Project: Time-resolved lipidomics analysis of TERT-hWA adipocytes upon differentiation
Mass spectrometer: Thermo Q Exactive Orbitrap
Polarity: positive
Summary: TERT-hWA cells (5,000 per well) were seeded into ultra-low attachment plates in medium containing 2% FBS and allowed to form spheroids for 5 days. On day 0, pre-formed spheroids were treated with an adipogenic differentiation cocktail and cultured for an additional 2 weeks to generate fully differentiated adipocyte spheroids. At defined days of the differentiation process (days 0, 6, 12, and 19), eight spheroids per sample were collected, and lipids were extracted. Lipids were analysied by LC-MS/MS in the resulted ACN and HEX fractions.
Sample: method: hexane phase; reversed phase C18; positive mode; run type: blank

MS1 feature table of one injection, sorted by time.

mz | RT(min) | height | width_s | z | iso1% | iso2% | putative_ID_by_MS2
492.4412 | 12.91 | 6.2e5 | 13 | 1 | 48 | - | C31H58NO3+
590.5516 | 12.91 | 4.2e5 | 19 | 1 | 51 | - |
535.4741 | 12.91 | 3.5e5 | 13 | 1 | 33 | - |
476.3295 | 12.91 | 3.5e5 | 351 | - | - | - |
604.5642 | 12.91 | 2.1e5 | 16 | - | - | - |
576.5349 | 12.95 | 2.8e7 | 19 | 1 | 41 | 8 |
569.4331 | 12.95 | 1.6e7 | 24 | 1 | 41 | 9 |
553.4589 | 12.95 | 9.6e6 | 19 | 1 | 38 | 7 |
703.4718 | 12.95 | 4.3e5 | 13 | 1 | 48 | - |
407.2945 | 12.95 | 2.7e5 | 13 | - | - | - |
359.2404 | 13.00 | 2.4e5 | 22 | - | - | - |
758.2220 | 13.04 | 7.0e6 | 14 | 1 | 75 | 58 |
734.4783 | 13.18 | 3.2e5 | 13 | 1 | 57 | - |
762.5096 | 13.18 | 2.6e5 | 13 | 1 | 62 | - |
565.5672 | 13.31 | 8.5e6 | 19 | 1 | 39 | 8 | C36H73N2O2+
587.5489 | 13.31 | 4.5e6 | 19 | 1 | 39 | 8 |
610.6249 | 13.31 | 2.7e6 | 19 | 1 | 40 | 9 |
666.6876 | 13.31 | 5.0e5 | 19 | 1 | 46 | 9 |
603.5227 | 13.31 | 4.1e5 | 19 | 1 | 38 | - |
617.5119 | 13.40 | 2.9e5 | 13 | 1 | 39 | - |
529.4624 | 13.44 | 8.4e5 | 13 | 1 | 36 | - |
680.5832 | 13.58 | 4.2e5 | 27 | 1 | 48 | - | TG 38:2, C41H74O6 [M+NH4]+
685.5386 | 13.58 | 3.4e5 | 27 | 1 | 44 | 11 |
698.2557 | 13.62 | 4.9e6 | 16 | 1 | 69 | 49 |
797.6274 | 13.84 | 2.4e5 | 19 | 1 | 50 | - |
792.6719 | 13.89 | 2.0e5 | 19 | 1 | 57 | 20 |
654.5674 | 13.93 | 5.5e6 | 13 | 1 | 42 | 10 | C39H72O6 [M+NH4]+
659.5226 | 13.93 | 4.0e6 | 13 | 1 | 41 | 11 |
675.4966 | 13.93 | 1.4e6 | 13 | 1 | 44 | 12 |
682.5986 | 13.93 | 1.3e6 | 13 | 1 | 46 | 11 |
628.5521 | 14.02 | 3.2e5 | 16 | 1 | 43 | - | C37H70O6 [M+NH4]+
633.5070 | 14.02 | 2.2e5 | 13 | 1 | 46 | - |
647.4592 | 14.20 | 5.0e7 | 13 | 1 | 47 | 11 |
832.2407 | 14.20 | 3.0e6 | 13 | 1 | 80 | 64 |
429.2407 | 14.20 | 5.8e5 | 236 | 1 | 28 | 7 |
701.4093 | 14.20 | 3.8e5 | 19 | 1 | 51 | 16 |
772.5575 | 14.20 | 2.8e5 | 11 | 1 | 43 | - |
351.0996 | 14.20 | 2.1e5 | 369 | 1 | 23 | - |
686.4395 | 14.20 | 2.1e5 | 51 | 1 | 21 | - |
780.5930 | 14.24 | 8.5e5 | 13 | 1 | 63 | 17 |
